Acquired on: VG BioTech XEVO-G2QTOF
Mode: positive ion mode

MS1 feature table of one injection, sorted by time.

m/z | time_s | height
575.409 | 663 | 4.6e2
174.128 | 663 | 6.4e2
251.181 | 663 | 3.2e2
572.462 | 663 | 2.7e2
207.161 | 663 | 5.0e2
635.414 | 663 | 3.9e2
747.577 | 663 | 2.9e2
452.394 | 663 | 3.1e2
196.069 | 663 | 2.8e2
556.438 | 663 | 2.7e2
319.289 | 663 | 3.4e2
199.182 | 663 | 3.9e2
509.407 | 664 | 4.0e2
547.359 | 664 | 3.9e2
219.181 | 664 | 3.7e2
616.493 | 664 | 3.7e2
546.402 | 664 | 3.0e2
150.028 | 664 | 2.7e2
251.187 | 664 | 4.0e2
723.480 | 664 | 3.7e2
599.420 | 664 | 3.1e2
282.282 | 664 | 2.9e2
280.101 | 664 | 2.8e2
528.428 | 664 | 2.8e2
133.081 | 664 | 4.9e2
531.398 | 664 | 3.1e2
679.437 | 664 | 3.5e2
378.330 | 664 | 5.4e2
179.063 | 664 | 4.7e2
182.193 | 664 | 4.3e2
655.274 | 664 | 5.6e2
653.270 | 664 | 2.9e2
249.205 | 664 | 4.8e2
271.191 | 664 | 3.4e2
378.335 | 664 | 5.4e2
466.415 | 664 | 3.3e2
279.158 | 665 | 3.2e2
459.312 | 665 | 4.4e2
747.573 | 665 | 4.1e2
395.356 | 665 | 3.0e2
363.309 | 665 | 3.3e2
391.284 | 665 | 5.0e2
466.407 | 665 | 3.7e2
415.280 | 665 | 3.6e2
236.170 | 665 | 3.2e2
510.436 | 665 | 2.9e2
251.183 | 665 | 2.7e2
487.366 | 665 | 5.4e2
444.339 | 665 | 3.4e2
142.099 | 665 | 3.2e2
465.391 | 665 | 4.7e2
355.287 | 665 | 3.9e2
547.350 | 665 | 3.0e2
439.372 | 665 | 4.3e2
207.162 | 665 | 4.0e2
547.369 | 665 | 3.1e2
102.091 | 665 | 3.4e2
466.397 | 665 | 3.3e2
834.269 | 665 | 2.9e2
465.374 | 666 | 5.0e2
338.341 | 666 | 4.2e2
528.429 | 666 | 3.1e2
693.183 | 666 | 5.9e2
679.446 | 666 | 4.4e2
790.594 | 666 | 3.8e2
271.188 | 666 | 3.3e2
422.357 | 666 | 2.7e2
182.190 | 666 | 4.3e2
723.461 | 666 | 3.3e2
780.251 | 666 | 3.1e2
130.159 | 666 | 3.8e2
796.245 | 666 | 3.4e2
158.098 | 666 | 3.1e2
103.955 | 666 | 2.9e2
635.402 | 666 | 2.9e2
711.215 | 666 | 2.9e2
679.436 | 666 | 5.3e2
273.168 | 666 | 4.2e2
635.422 | 666 | 4.3e2
207.157 | 667 | 4.5e2
251.183 | 667 | 3.4e2
466.410 | 667 | 3.2e2
575.423 | 667 | 2.8e2
199.180 | 667 | 2.8e2
659.513 | 667 | 6.3e2
488.361 | 667 | 3.2e2
635.413 | 667 | 4.6e2
354.286 | 667 | 4.4e2
378.330 | 667 | 4.4e2
439.382 | 667 | 5.0e2
509.412 | 667 | 4.3e2
547.358 | 668 | 6.5e2
103.956 | 668 | 3.8e2
338.341 | 668 | 3.8e2
795.264 | 668 | 3.2e2
531.384 | 668 | 5.0e2
207.159 | 668 | 2.8e2
170.095 | 668 | 5.1e2
439.374 | 668 | 4.0e2
615.479 | 668 | 5.5e2
